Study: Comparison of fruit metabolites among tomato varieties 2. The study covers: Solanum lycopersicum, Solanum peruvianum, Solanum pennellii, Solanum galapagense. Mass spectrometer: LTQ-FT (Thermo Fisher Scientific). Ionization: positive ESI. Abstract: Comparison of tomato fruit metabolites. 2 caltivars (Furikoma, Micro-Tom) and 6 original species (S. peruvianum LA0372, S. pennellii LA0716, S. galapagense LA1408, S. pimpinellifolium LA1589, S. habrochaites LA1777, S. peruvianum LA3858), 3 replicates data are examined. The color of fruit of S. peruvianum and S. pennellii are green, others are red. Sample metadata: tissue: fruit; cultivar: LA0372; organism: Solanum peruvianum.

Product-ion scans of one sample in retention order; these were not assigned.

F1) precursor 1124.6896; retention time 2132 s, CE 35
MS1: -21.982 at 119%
LOW (≤ 10 %): 995.5319	1038.5951	1067.5903	1096.5168 | MID (10–30 %): 1106.6470 | TOP (> 70 %): 1066.4609

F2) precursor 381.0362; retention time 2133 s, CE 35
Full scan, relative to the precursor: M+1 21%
MID (10–30 %): 312.0017 | TOP (> 70 %): 313.0737

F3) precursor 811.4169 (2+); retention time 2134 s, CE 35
LOW (≤ 10 %): 308.2553	665.8051	666.4412	728.0594	737.8229	788.9467	793.6470	995.4943	1065.5574	1066.5166	1067.4983	1164.5264	1166.5386	1221.6427	1222.5669 | MID (10–30 %): 681.0024	722.9283	788.3063	1165.5154 | HIGH (30–70 %): 680.2086 | TOP (> 70 %): 736.9280

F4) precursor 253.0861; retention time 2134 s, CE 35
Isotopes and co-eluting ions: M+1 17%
LOW (≤ 10 %): 151.8096	154.0907	167.0002	175.0401	225.1667	238.1376	239.1636 | MID (10–30 %): 129.0471	235.2442 | TOP (> 70 %): 151.1274

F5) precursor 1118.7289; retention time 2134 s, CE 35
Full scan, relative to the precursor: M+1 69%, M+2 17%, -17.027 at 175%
MID (10–30 %): 537.3305	908.5256	1060.6793 | HIGH (30–70 %): 436.2453	794.4056	874.8655	891.1881	1058.0834	1098.2358 | TOP (> 70 %): 648.2209	795.7104	996.0303	1099.9475

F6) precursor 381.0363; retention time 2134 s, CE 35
HIGH (30–70 %): 311.9901 | TOP (> 70 %): 312.9685

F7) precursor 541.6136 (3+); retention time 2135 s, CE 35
LOW (≤ 10 %): 498.0037	509.8521	525.7025	583.1069	680.2054	736.0889 | MID (10–30 %): 491.5477 | TOP (> 70 %): 736.8113

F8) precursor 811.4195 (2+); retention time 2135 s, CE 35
LOW (≤ 10 %): 679.7966	681.5478	727.7374	728.5162	737.9562	793.6592	794.4798	802.5481	995.4550	1065.3623	1066.4861	1164.5388	1166.5360	1221.4982	1222.4945	1223.5071 | MID (10–30 %): 666.3745	722.9714	788.5115	1165.5425 | HIGH (30–70 %): 680.4968 | TOP (> 70 %): 736.9446

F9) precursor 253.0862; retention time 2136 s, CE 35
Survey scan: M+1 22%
LOW (≤ 10 %): 102.9834	123.0928	129.9501	141.0740	155.1097	161.1319	167.1944	169.1428	183.0934	185.2133	194.1058	197.1496	217.2102	225.2227	239.1117 | MID (10–30 %): 129.0012	152.1042	235.1533	238.1077 | TOP (> 70 %): 151.0047

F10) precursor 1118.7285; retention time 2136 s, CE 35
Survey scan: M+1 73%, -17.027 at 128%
MID (10–30 %): 665.1932	895.5583 | HIGH (30–70 %): 503.6714	610.4357	920.5139	954.6353	1021.2002	1058.0695	1082.4448 | TOP (> 70 %): 452.1243	680.9319	682.5004	960.5864	1042.4993

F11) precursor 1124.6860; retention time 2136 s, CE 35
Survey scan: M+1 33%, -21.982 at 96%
LOW (≤ 10 %): 994.5599	995.6208	1037.6030	1038.5907	1067.5559	1095.6641	1096.5898 | MID (10–30 %): 1105.6287	1106.5825 | HIGH (30–70 %): 1065.6246 | TOP (> 70 %): 1066.6191

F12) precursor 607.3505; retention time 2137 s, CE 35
LOW (≤ 10 %): 339.2459	363.2635	463.3199	571.2632	575.2299	589.3195 | MID (10–30 %): 396.3030 | TOP (> 70 %): 395.2198

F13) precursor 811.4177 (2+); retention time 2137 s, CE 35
LOW (≤ 10 %): 308.2294	666.2210	667.0399	681.0577	722.7946	723.7280	728.0916	737.9415	789.4590	995.4730	1065.4089	1066.4852	1164.5046	1166.5460	1221.6047	1222.5883 | MID (10–30 %): 788.5147	793.7211	1165.5244 | HIGH (30–70 %): 680.3130 | TOP (> 70 %): 736.9044

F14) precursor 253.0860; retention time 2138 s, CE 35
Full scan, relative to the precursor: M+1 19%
LOW (≤ 10 %): 152.0630	165.1571	167.1335	185.0035	197.1884	207.0977	235.2191	239.1913 | MID (10–30 %): 129.0738	225.0189	238.1748 | TOP (> 70 %): 151.0423

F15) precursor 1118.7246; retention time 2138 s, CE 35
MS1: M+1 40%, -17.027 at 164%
MID (10–30 %): 666.4957	858.1060	874.6522	955.7740	1100.2991	1107.5736 | HIGH (30–70 %): 987.9183	1009.9301 | TOP (> 70 %): 663.5337

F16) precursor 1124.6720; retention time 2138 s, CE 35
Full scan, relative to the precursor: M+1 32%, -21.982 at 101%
LOW (≤ 10 %): 863.4420	864.4722	994.5330	995.6348	1037.6189	1038.6497	1067.6163	1095.5945	1096.6726 | MID (10–30 %): 1105.6548	1106.6238 | TOP (> 70 %): 1065.6309	1066.5957

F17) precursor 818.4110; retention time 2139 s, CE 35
LOW (≤ 10 %): 278.2090	437.2109	455.0936	571.2972	642.3764	666.4623	687.7742	688.4687	744.9112	808.3334 | MID (10–30 %): 472.2042	665.7728	722.5475	744.1745	800.6547	801.4082 | HIGH (30–70 %): 777.7326	778.3724	786.3434	786.9717 | TOP (> 70 %): 680.0453	736.5287

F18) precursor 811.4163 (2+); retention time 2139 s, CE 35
LOW (≤ 10 %): 308.2386	666.9537	679.7873	722.5265	723.1470	728.0880	737.8403	793.7636	802.0203	994.3629	995.4294	1065.4858	1066.4729	1164.5380	1166.5038	1221.3208	1222.6044 | MID (10–30 %): 666.2503	788.5277	1165.5420 | HIGH (30–70 %): 680.4980 | TOP (> 70 %): 736.9452

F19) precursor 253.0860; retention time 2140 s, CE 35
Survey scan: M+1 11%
LOW (≤ 10 %): 152.1886	167.0976	182.9206	185.0195	194.2274	207.2218	235.1962	239.1742 | MID (10–30 %): 129.1280	197.1353	238.2280 | TOP (> 70 %): 151.0505

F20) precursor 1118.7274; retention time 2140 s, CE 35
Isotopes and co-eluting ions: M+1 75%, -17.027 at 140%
LOW (≤ 10 %): 794.3560	875.6461	938.6271 | MID (10–30 %): 502.3196	506.0879	517.4822	721.2788	983.2097	1072.7588	1082.5540	1100.5396 | HIGH (30–70 %): 486.5720	664.5460	666.5415	989.4497 | TOP (> 70 %): 485.2219

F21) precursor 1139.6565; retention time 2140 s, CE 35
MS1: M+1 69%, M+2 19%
LOW (≤ 10 %): 1010.5720	1053.5405	1082.5051	1111.6506 | HIGH (30–70 %): 1121.5867 | TOP (> 70 %): 1081.5645

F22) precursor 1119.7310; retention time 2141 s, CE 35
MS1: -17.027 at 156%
MID (10–30 %): 1007.8530	1027.2296	1075.8827	1090.5131 | HIGH (30–70 %): 582.9090	1005.5038	1059.4521 | TOP (> 70 %): 957.3889	1029.5911

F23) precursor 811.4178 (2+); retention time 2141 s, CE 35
LOW (≤ 10 %): 308.2385	666.8948	728.2453	794.6147	802.1068	995.4670	1065.4335	1066.4767	1067.2830	1166.5422	1223.6360 | MID (10–30 %): 666.2463	680.9708	722.9399	788.6687	793.7241	1164.7573	1165.5494	1222.5212 | HIGH (30–70 %): 680.2302	737.4417 | TOP (> 70 %): 736.7407

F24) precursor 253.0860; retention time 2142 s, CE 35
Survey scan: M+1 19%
LOW (≤ 10 %): 129.0919	141.1882	151.9899	165.1206	167.1046	179.1023	182.0268	197.2536	226.1548	235.9169 | MID (10–30 %): 225.0914	235.1253	238.0710	239.2279 | TOP (> 70 %): 151.0938

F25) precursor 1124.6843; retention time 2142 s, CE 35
LOW (≤ 10 %): 864.5135	994.6519	995.6492	1038.6273	1067.6980	1096.6674	1105.7996 | MID (10–30 %): 1106.6530 | HIGH (30–70 %): 1065.7655 | TOP (> 70 %): 1066.6385

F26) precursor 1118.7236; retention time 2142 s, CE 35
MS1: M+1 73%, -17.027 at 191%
HIGH (30–70 %): 437.3929	1005.6515 | TOP (> 70 %): 664.1707	682.4073	1087.7010

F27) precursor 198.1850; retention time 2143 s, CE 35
LOW (≤ 10 %): 123.0533	124.1258	137.1248	138.1248	163.1936 | MID (10–30 %): 71.0870	72.0430	79.0471	86.0948	109.0879	114.1343	135.1621	156.1989 | HIGH (30–70 %): 81.0862	93.0321	97.1142	100.1255	107.1447	111.0718	121.0923	125.1423 | TOP (> 70 %): 83.0506

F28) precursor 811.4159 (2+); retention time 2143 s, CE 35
LOW (≤ 10 %): 667.0105	723.4257	727.9486	801.9140	994.4826	995.4681	1065.4844	1066.4512	1164.4724	1166.4237	1221.4272	1222.5598	1223.6173 | MID (10–30 %): 666.2740	680.9555	722.7388	788.4646	793.5683	1165.5189 | HIGH (30–70 %): 680.2245	737.4729 | TOP (> 70 %): 736.7690

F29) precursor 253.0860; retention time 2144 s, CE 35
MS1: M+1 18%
LOW (≤ 10 %): 107.1176	152.1289	176.8603	197.1391	207.2140	210.1197	211.0279	217.0322	225.0855	235.2133	238.9169 | MID (10–30 %): 129.1320	238.1544 | TOP (> 70 %): 151.0876

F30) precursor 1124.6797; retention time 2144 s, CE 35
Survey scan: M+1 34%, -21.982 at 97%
LOW (≤ 10 %): 994.6987	995.6521	1038.5847	1062.6152	1067.6550	1096.6538	1105.5828 | MID (10–30 %): 1106.6179 | HIGH (30–70 %): 1065.5769 | TOP (> 70 %): 1066.6196

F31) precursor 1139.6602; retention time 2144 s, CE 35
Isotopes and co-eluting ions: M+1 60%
LOW (≤ 10 %): 1010.5269	1053.5432	1082.5671	1111.6783 | HIGH (30–70 %): 1121.5486 | TOP (> 70 %): 1081.5157

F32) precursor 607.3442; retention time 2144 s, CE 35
LOW (≤ 10 %): 363.2750	529.4037	571.2814	589.2194 | MID (10–30 %): 396.2404 | TOP (> 70 %): 395.2341

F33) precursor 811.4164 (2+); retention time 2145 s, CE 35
LOW (≤ 10 %): 308.1924	667.0482	723.6070	728.1301	789.0694	793.3981	794.0110	801.8895	1065.3914	1066.5304	1164.4126	1166.5487	1221.4572	1222.5071 | MID (10–30 %): 666.1776	680.9875	722.8336	788.3279	1165.5547 | HIGH (30–70 %): 680.2217	737.4717 | TOP (> 70 %): 736.7785

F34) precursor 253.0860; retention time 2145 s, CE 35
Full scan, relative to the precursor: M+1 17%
LOW (≤ 10 %): 129.1197	135.0826	152.1727	165.0655	169.0062	179.1299	185.1183	197.2526	207.2116	208.0740	210.9767	225.0846	235.1493	239.1415 | MID (10–30 %): 238.1615 | TOP (> 70 %): 151.0018

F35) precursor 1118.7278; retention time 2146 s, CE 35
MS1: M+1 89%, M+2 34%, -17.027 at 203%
MID (10–30 %): 485.5636	666.5486 | HIGH (30–70 %): 682.5718	909.5869	1030.1887	1044.0957	1058.4590	1059.6592 | TOP (> 70 %): 614.0189

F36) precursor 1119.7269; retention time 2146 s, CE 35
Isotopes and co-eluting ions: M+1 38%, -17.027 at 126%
LOW (≤ 10 %): 374.4037	712.5514	1004.3673	1091.0747 | MID (10–30 %): 348.1240	682.3678	796.3893	907.4056	914.4489	972.4008	1006.4819	1029.6755	1059.5658	1092.6593 | TOP (> 70 %): 1101.5005

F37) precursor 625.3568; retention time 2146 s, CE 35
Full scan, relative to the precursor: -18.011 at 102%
LOW (≤ 10 %): 195.1476	231.1488	321.2783	363.2863	414.2390	436.4939	448.3120	464.2361	502.1773 | MID (10–30 %): 381.2151	395.2489	415.2188	593.2758	608.3870 | TOP (> 70 %): 413.2244	607.3198

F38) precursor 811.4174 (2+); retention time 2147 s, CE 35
LOW (≤ 10 %): 667.0195	723.4836	727.6990	728.3556	802.4632	995.4360	1065.6813	1066.5979	1164.5061	1166.5029	1221.5371	1222.5863	1223.5325 | MID (10–30 %): 666.2276	681.0297	722.8240	788.4893	793.6550	1165.5378 | HIGH (30–70 %): 680.2507	737.4833 | TOP (> 70 %): 736.7748

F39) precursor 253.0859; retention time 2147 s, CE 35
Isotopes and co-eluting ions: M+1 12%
LOW (≤ 10 %): 115.9637	152.1330	167.1964	178.9515	189.1476	207.2412	211.2054	212.2016	217.1352	225.1586	235.2227 | MID (10–30 %): 129.0759	238.0255	239.1496 | TOP (> 70 %): 151.1312

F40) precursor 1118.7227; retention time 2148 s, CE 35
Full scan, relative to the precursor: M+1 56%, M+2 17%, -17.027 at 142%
LOW (≤ 10 %): 784.4863 | MID (10–30 %): 582.2888	759.3770	836.1492	876.3009	909.5551	987.7131	1060.7866 | HIGH (30–70 %): 664.1599	682.3471	956.3030 | TOP (> 70 %): 681.5045

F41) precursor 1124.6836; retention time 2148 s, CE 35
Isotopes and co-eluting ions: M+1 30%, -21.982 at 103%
LOW (≤ 10 %): 864.4668	994.6012	995.5901	1038.6257	1067.6226	1096.5787 | MID (10–30 %): 1105.6415	1106.6056 | HIGH (30–70 %): 1065.6514 | TOP (> 70 %): 1066.6068

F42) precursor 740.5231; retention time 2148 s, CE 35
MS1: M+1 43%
LOW (≤ 10 %): 598.9013 | TOP (> 70 %): 599.5179

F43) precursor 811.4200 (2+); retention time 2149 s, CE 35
LOW (≤ 10 %): 665.9794	723.5477	727.9470	789.0181	793.1332	793.9177	802.0677	995.5556	1065.4974	1066.4696	1164.4900	1166.5651	1221.6757	1222.5698 | MID (10–30 %): 666.6320	680.9964	722.8436	788.3441	1165.5211 | HIGH (30–70 %): 680.2499	737.5046 | TOP (> 70 %): 736.7523

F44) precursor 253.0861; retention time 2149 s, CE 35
LOW (≤ 10 %): 90.9505	102.8755	107.1382	151.9780	166.1721	168.9723	185.0993	185.8735	212.1847	217.1082	222.8778	235.1482 | MID (10–30 %): 129.0839	224.9902	238.1503	239.1552 | TOP (> 70 %): 150.9897

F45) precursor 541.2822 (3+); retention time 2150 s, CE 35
LOW (≤ 10 %): 497.6507	509.7127	525.5026	680.0226	737.4176 | MID (10–30 %): 491.3388 | TOP (> 70 %): 736.5425

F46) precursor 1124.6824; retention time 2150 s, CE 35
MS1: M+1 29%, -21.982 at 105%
LOW (≤ 10 %): 995.6902	1038.7253	1067.5376	1096.7202 | MID (10–30 %): 1106.6216 | TOP (> 70 %): 1066.5076

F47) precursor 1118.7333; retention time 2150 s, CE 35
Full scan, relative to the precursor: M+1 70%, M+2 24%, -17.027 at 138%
MID (10–30 %): 485.4446	720.6254 | HIGH (30–70 %): 666.4341	807.9397	882.4375	906.4310 | TOP (> 70 %): 1074.7937	1100.5521

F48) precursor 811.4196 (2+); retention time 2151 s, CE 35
LOW (≤ 10 %): 308.2141	456.0836	723.5759	728.6792	793.2601	794.0135	802.2081	995.5159	1065.3662	1066.4078	1164.4763	1166.5632	1222.5310	1223.6466 | MID (10–30 %): 666.3654	681.0184	722.8028	788.5102	1165.5676 | HIGH (30–70 %): 680.2330	737.4833 | TOP (> 70 %): 736.7799

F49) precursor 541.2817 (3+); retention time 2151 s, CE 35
LOW (≤ 10 %): 497.7355	509.6861	525.5566	582.8360	626.2990	680.0893	737.5228 | MID (10–30 %): 491.3149 | TOP (> 70 %): 736.5441

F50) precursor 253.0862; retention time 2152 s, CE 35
LOW (≤ 10 %): 102.9819	109.0249	130.1569	147.1483	155.0861	169.0712	179.2258	197.1764	208.1010	217.2425	225.1479	232.2341	235.2202 | MID (10–30 %): 129.1094	207.0417	238.0891 | TOP (> 70 %): 151.0032

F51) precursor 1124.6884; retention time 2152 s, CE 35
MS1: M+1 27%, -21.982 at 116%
LOW (≤ 10 %): 864.5380	994.6875	995.6104	1038.6467	1067.5518	1096.6631	1105.9019 | MID (10–30 %): 1065.7334	1106.6458 | TOP (> 70 %): 1066.5992

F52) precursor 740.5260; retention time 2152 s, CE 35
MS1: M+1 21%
TOP (> 70 %): 599.3762

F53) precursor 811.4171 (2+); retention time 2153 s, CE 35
LOW (≤ 10 %): 666.1885	666.8564	681.4156	722.7929	723.5249	728.0436	793.2786	794.0897	995.4468	1065.4336	1066.4604	1164.5012	1166.5066	1221.6970	1222.5679 | MID (10–30 %): 788.5190	1165.5155 | HIGH (30–70 %): 680.3777 | TOP (> 70 %): 736.9562

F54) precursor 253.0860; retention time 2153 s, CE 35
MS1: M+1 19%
LOW (≤ 10 %): 103.1205	152.1259	155.0639	167.1158	179.2080	182.0388	185.1418	190.9336	194.9340	197.1009	207.1021	226.0821	235.2664	239.0597 | MID (10–30 %): 129.0817	238.1962 | TOP (> 70 %): 151.0054

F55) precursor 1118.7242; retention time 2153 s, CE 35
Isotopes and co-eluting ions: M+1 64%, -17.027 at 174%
LOW (≤ 10 %): 799.4725 | MID (10–30 %): 503.5956	777.0975	793.6096	795.3627	956.4193	971.0750 | HIGH (30–70 %): 486.4021	662.4036	665.3279	723.3407	857.4932	909.5629	986.5239	1072.7688 | TOP (> 70 %): 1100.6918

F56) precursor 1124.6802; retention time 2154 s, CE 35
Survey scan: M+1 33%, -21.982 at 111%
LOW (≤ 10 %): 864.5267	899.5370	994.6460	995.5442	1038.6699	1067.5466	1096.6097	1105.7273 | MID (10–30 %): 1106.6012 | HIGH (30–70 %): 1065.7917 | TOP (> 70 %): 1066.6187

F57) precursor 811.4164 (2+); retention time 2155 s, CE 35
LOW (≤ 10 %): 667.0038	727.8506	728.4633	793.3555	794.0893	802.1229	994.4790	995.3766	1065.4080	1066.4055	1164.4785	1166.4263	1221.4727	1222.4717 | MID (10–30 %): 666.2436	681.0184	722.9410	737.4638	788.4967	1165.4740 | HIGH (30–70 %): 680.2132 | TOP (> 70 %): 736.7418

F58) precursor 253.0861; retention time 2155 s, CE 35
LOW (≤ 10 %): 129.0379	165.1334	169.1463	182.1250	197.0942	207.1939	235.0953	239.1829 | MID (10–30 %): 238.1012 | TOP (> 70 %): 151.0288

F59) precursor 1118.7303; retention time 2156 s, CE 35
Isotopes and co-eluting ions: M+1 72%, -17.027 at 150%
MID (10–30 %): 536.3035	700.2200	719.5577	731.7599 | HIGH (30–70 %): 641.1587	1074.0836	1082.9072	1088.2168 | TOP (> 70 %): 681.0687

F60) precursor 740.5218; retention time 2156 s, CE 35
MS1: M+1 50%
TOP (> 70 %): 599.4799
